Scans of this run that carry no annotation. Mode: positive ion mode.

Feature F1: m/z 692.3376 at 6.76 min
73.028 <50>; 118.063 <21>
190.123 <14>; 201.013 <32>
271.115 <100>; 272.122 <22>
288.131 <24>; 336.879 <25>
435.134 <28>; 462.251 <28>

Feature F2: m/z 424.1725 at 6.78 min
121.066 <15>; 128.014 <9>
151.988 <18>; 274.099 <18>
303.025 <14>; 314.880 <12>
333.806 <11>; 333.835 <10>
385.128 <9>; 424.174 <100>

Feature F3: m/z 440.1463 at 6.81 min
79.055 <93>; 122.104 <100>
133.986 <31>; 191.084 <58>
191.103 <54>; 232.804 <12>
238.037 <64>; 277.076 <87>
285.138 <33>

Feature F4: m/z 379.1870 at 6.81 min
64.977 <73>; 184.074 <21>
220.111 <21>; 273.186 <28>
274.105 <35>; 290.219 <52>
305.185 <27>; 309.183 <19>
351.187 <18>; 379.186 <100>

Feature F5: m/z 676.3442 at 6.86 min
177.111 <24>; 349.226 <16>
359.221 <22>; 583.288 <21>
598.256 <23>; 598.317 <7>
598.392 <6>; 613.103 <13>
659.328 <24>; 676.347 <100>

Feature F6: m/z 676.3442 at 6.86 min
95.085 <50>; 156.102 <36>
271.113 <100>; 349.229 <27>
369.016 <38>; 549.331 <39>
618.732 <24>; 620.312 <39>
658.327 <21>; 676.342 <69>

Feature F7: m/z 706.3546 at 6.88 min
89.061 <2>; 217.190 <2>
271.115 <3>; 303.181 <2>
605.060 <5>; 635.290 <3>
663.284 <5>; 688.831 <2>
692.435 <1>; 706.356 <100>

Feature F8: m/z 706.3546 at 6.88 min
113.025 <17>; 142.936 <15>
273.124 <20>; 336.322 <12>
371.152 <16>; 409.716 <20>
410.128 <24>; 558.144 <18>
689.344 <13>; 706.355 <100>

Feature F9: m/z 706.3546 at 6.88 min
147.062 <48>; 151.073 <75>
173.060 <100>; 174.126 <51>
271.113 <96>; 286.163 <53>
321.194 <79>; 363.242 <56>
688.344 <77>; 689.339 <48>

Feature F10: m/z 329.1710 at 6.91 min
145.101 <91>; 195.100 <34>
211.144 <54>; 213.092 <43>
213.161 <38>; 225.181 <36>
229.082 <63>; 283.203 <100>
317.196 <37>; 329.176 <31>

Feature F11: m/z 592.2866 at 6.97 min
89.059 <26>; 99.043 <8>
171.116 <10>; 188.125 <13>
225.163 <22>; 271.114 <5>
395.156 <8>; 514.342 <7>
525.130 <28>; 592.287 <100>

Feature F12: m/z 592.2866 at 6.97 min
59.050 <17>; 173.054 <16>
184.074 <25>; 237.160 <9>
243.117 <24>; 271.119 <12>
272.120 <19>; 308.117 <10>
574.276 <25>; 592.289 <100>

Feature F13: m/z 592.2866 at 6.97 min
80.054 <85>; 88.013 <100>
90.063 <61>; 117.068 <91>
286.900 <95>; 310.119 <85>
375.026 <12>; 460.650 <27>
562.327 <16>

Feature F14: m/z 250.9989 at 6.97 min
68.051 <10>; 69.032 <15>
80.974 <43>; 81.070 <9>
98.984 <100>; 127.886 <17>
165.072 <12>; 169.100 <19>
179.052 <8>; 208.115 <17>

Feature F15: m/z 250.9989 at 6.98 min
55.054 <22>; 62.962 <25>
72.936 <14>; 80.973 <100>
98.983 <29>; 115.055 <14>
126.927 <21>; 127.053 <19>
141.069 <25>; 190.077 <14>

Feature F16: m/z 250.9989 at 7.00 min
69.071 <10>; 71.087 <19>
98.985 <100>; 112.085 <11>
123.081 <12>; 135.116 <7>
188.929 <8>; 193.073 <5>
204.910 <7>; 209.874 <10>

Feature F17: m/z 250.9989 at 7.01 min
55.055 <29>; 62.962 <15>
80.975 <100>; 84.960 <16>
151.056 <18>; 152.065 <6>

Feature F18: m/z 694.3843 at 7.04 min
89.059 <32>; 120.941 <55>
147.000 <24>; 149.013 <23>
193.000 <24>; 277.162 <32>
297.060 <37>; 341.174 <100>
463.248 <33>; 589.306 <31>

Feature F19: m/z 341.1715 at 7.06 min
115.077 <22>; 177.111 <16>
202.129 <29>; 235.145 <15>
237.158 <22>; 269.191 <22>
297.148 <18>; 324.227 <14>
326.221 <15>; 341.173 <100>

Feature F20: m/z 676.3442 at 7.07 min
73.027 <38>; 271.113 <11>
371.246 <3>; 372.252 <20>
439.253 <14>; 507.227 <6>
607.343 <7>; 635.002 <3>
660.106 <6>; 676.344 <100>

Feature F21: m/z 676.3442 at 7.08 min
89.058 <54>; 174.126 <76>
186.135 <70>; 198.126 <53>
271.113 <100>; 271.135 <44>
272.120 <86>; 327.186 <34>
371.252 <64>; 604.348 <42>

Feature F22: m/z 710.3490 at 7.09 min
177.109 <9>; 357.174 <37>
366.075 <41>; 575.138 <36>
577.254 <36>; 578.740 <39>
664.337 <14>; 666.669 <34>
694.388 <23>; 710.348 <100>

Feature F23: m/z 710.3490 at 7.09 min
89.059 <34>; 146.093 <100>
253.106 <52>; 272.200 <65>
337.139 <33>; 506.001 <33>
528.722 <36>; 534.249 <53>
577.321 <66>; 710.356 <78>

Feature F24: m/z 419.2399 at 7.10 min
72.091 <4>; 185.045 <3>
241.122 <7>; 251.126 <1>
271.168 <2>; 323.696 <1>
359.242 <7>; 360.241 <1>
376.265 <1>; 419.240 <100>

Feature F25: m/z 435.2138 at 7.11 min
107.058 <83>; 174.126 <53>
273.194 <37>; 303.116 <55>
331.219 <100>; 336.195 <51>
356.708 <40>; 379.172 <61>
399.171 <51>; 417.179 <69>

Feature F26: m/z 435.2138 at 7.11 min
107.085 <44>; 108.089 <56>
138.964 <67>; 142.064 <54>
158.095 <100>; 164.097 <56>
174.126 <52>; 318.227 <48>
349.110 <80>; 392.723 <46>

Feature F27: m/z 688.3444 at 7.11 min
58.066 <4>; 140.068 <8>
329.869 <19>; 348.981 <13>
484.847 <6>; 559.224 <10>
591.358 <9>; 618.993 <7>
658.332 <4>; 688.345 <100>

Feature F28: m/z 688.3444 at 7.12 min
83.010 <35>; 245.159 <17>
331.224 <27>; 335.156 <21>
427.246 <18>; 442.156 <20>
525.187 <27>; 617.283 <22>
624.642 <19>; 688.348 <100>

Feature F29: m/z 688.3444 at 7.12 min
89.058 <29>; 143.084 <63>
209.110 <18>; 210.065 <100>
249.158 <30>; 542.213 <50>
576.314 <63>; 602.274 <17>
603.281 <18>; 604.810 <22>

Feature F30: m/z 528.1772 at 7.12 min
103.036 <14>; 103.984 <15>
109.101 <14>; 300.160 <45>
315.183 <100>; 316.187 <22>
323.104 <4>; 329.196 <19>
345.173 <15>; 498.290 <8>

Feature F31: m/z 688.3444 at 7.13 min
186.015 <18>; 216.162 <3>
454.251 <12>; 511.802 <14>
553.728 <4>; 591.357 <4>
593.141 <4>; 602.274 <5>
672.297 <5>; 688.345 <100>

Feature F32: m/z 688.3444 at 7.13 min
146.092 <20>; 249.157 <15>
359.210 <18>; 442.193 <8>
475.944 <11>; 601.726 <15>
603.609 <9>; 616.281 <12>
630.311 <11>; 688.349 <100>

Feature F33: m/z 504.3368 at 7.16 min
87.044 <5>; 99.045 <4>
174.127 <100>; 175.131 <12>
331.214 <3>; 356.841 <5>
404.990 <6>; 427.189 <2>
442.794 <3>; 504.335 <18>

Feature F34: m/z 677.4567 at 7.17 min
121.099 <3>; 158.963 <2>
174.128 <100>; 175.132 <15>
347.248 <15>; 348.249 <6>
385.128 <3>; 504.337 <12>
505.343 <3>; 677.454 <4>

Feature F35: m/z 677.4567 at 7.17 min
132.079 <2>; 144.082 <2>
174.128 <100>; 175.131 <18>
347.248 <19>; 348.251 <2>

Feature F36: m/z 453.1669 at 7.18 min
132.075 <7>; 304.114 <4>
349.992 <9>; 355.196 <10>
359.049 <8>; 369.711 <5>
371.062 <7>; 372.153 <4>
375.116 <5>; 453.167 <100>

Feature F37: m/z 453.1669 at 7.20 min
58.073 <100>; 64.977 <88>
111.079 <51>; 124.013 <44>
195.892 <20>; 198.130 <34>
253.127 <58>; 327.262 <62>
387.212 <33>; 394.186 <86>

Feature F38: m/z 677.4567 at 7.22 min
174.128 <100>; 175.131 <20>
347.249 <20>; 348.250 <7>
504.338 <8>; 505.341 <7>
677.459 <7>

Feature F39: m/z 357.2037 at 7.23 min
55.018 <70>; 70.066 <58>
71.048 <98>; 168.859 <67>
171.082 <100>; 183.115 <85>
185.096 <100>; 200.116 <81>
239.146 <64>; 301.134 <63>

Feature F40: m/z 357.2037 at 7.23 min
73.064 <44>; 105.068 <38>
128.061 <100>; 143.085 <28>
144.057 <27>; 153.069 <29>
194.106 <54>; 229.119 <42>
239.137 <26>; 299.157 <35>

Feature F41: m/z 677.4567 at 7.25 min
152.114 <2>; 174.128 <100>
175.131 <16>; 347.249 <12>
348.250 <9>; 371.249 <7>
372.254 <3>; 504.337 <8>
677.459 <5>

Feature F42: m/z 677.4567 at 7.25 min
131.075 <2>; 144.083 <2>
174.128 <100>; 175.132 <14>
347.250 <11>; 348.252 <2>
371.249 <6>; 504.336 <2>
593.711 <2>

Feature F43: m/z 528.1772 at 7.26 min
117.091 <4>; 222.061 <5>
306.190 <4>; 315.191 <12>
316.184 <4>; 330.212 <10>
408.149 <3>; 466.742 <4>
466.793 <3>; 528.178 <100>

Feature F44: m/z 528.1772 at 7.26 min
157.090 <32>; 158.097 <65>
159.099 <31>; 182.094 <21>
259.124 <23>; 286.148 <25>
297.137 <22>; 299.154 <20>
313.173 <36>; 315.184 <100>

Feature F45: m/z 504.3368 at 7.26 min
109.100 <15>; 119.077 <7>
145.088 <7>; 174.127 <100>
175.130 <10>; 210.048 <8>
211.059 <8>; 287.200 <9>
444.254 <14>; 445.198 <8>

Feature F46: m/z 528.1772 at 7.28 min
60.081 <36>; 174.126 <100>
183.137 <30>; 185.045 <22>
199.130 <28>; 274.141 <12>
317.176 <37>; 330.819 <16>
492.809 <26>; 528.176 <79>

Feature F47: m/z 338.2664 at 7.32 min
87.043 <5>; 173.097 <4>
174.126 <11>; 178.083 <10>
188.999 <4>; 204.109 <5>
225.110 <5>; 286.183 <6>
322.188 <5>; 338.268 <100>

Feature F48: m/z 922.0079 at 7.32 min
882.121 <3>; 904.619 <9>
922.014 <100>

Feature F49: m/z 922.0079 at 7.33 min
99.044 <11>; 166.028 <6>
250.913 <8>; 261.076 <9>
505.090 <6>; 555.113 <8>
565.959 <9>; 677.963 <5>
787.294 <5>; 922.014 <100>

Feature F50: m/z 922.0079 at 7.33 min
196.039 <14>; 237.963 <14>
251.909 <15>; 319.937 <15>
321.929 <27>; 595.340 <13>
658.971 <27>; 677.979 <34>
789.990 <40>; 922.012 <100>

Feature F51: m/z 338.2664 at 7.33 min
83.087 <4>; 103.072 <2>
131.070 <8>; 145.101 <6>
171.081 <2>; 207.120 <7>
253.107 <3>; 293.190 <3>
320.192 <3>; 338.266 <100>

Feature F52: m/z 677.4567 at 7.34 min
141.049 <3>; 174.128 <100>
175.131 <13>; 271.115 <12>
272.118 <6>; 347.247 <15>
348.251 <10>; 383.240 <2>
659.341 <3>

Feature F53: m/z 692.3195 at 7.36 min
64.978 <3>; 175.131 <1>
177.112 <3>; 245.113 <5>
580.845 <5>; 613.338 <4>
649.091 <4>; 679.418 <13>
684.416 <6>; 692.321 <100>

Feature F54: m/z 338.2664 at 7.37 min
58.960 <15>; 157.064 <7>
169.099 <6>; 174.128 <8>
207.009 <6>; 213.125 <11>
233.125 <8>; 301.169 <6>
303.193 <8>; 338.267 <100>

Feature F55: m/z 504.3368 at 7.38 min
105.043 <11>; 133.086 <5>
174.127 <100>; 175.129 <10>
177.113 <4>; 305.265 <6>
332.223 <9>; 367.192 <8>
385.215 <4>; 504.339 <9>

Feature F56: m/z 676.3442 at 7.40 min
132.083 <3>; 174.128 <100>
175.132 <19>; 347.248 <36>
348.254 <4>; 504.336 <5>
505.340 <4>; 635.382 <3>
656.391 <3>; 676.348 <36>

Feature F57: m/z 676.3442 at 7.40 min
135.040 <3>; 174.128 <100>
175.132 <9>; 182.059 <3>
271.115 <26>; 272.120 <4>
347.249 <30>; 348.251 <5>
447.235 <3>; 676.346 <7>

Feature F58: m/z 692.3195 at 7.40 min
103.039 <35>; 174.130 <60>
177.110 <38>; 193.103 <55>
269.152 <32>; 309.192 <31>
591.849 <25>; 610.904 <18>
614.344 <20>; 692.324 <100>

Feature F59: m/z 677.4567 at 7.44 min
103.036 <7>; 113.059 <10>
174.127 <100>; 292.094 <4>
347.249 <32>; 409.174 <10>
504.332 <6>; 506.337 <5>
521.362 <11>; 619.360 <9>

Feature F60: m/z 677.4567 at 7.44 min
87.042 <11>; 174.127 <100>
175.131 <15>; 191.996 <4>
271.107 <7>; 317.926 <3>
348.250 <7>; 441.149 <5>
480.108 <4>; 577.338 <3>

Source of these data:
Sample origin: Tolypocladium inflatum
Acquired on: 6545 Q-TOF LC/MS
Study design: Prefractions and HPLC fractions from four Tolypocladium fungal species were analysed by LC-MS and molecular networking to find peptaibols and related peptides such as tolypocladamide. The runs include methanol blanks and successive fractionation steps of T. inflatum.
Preparation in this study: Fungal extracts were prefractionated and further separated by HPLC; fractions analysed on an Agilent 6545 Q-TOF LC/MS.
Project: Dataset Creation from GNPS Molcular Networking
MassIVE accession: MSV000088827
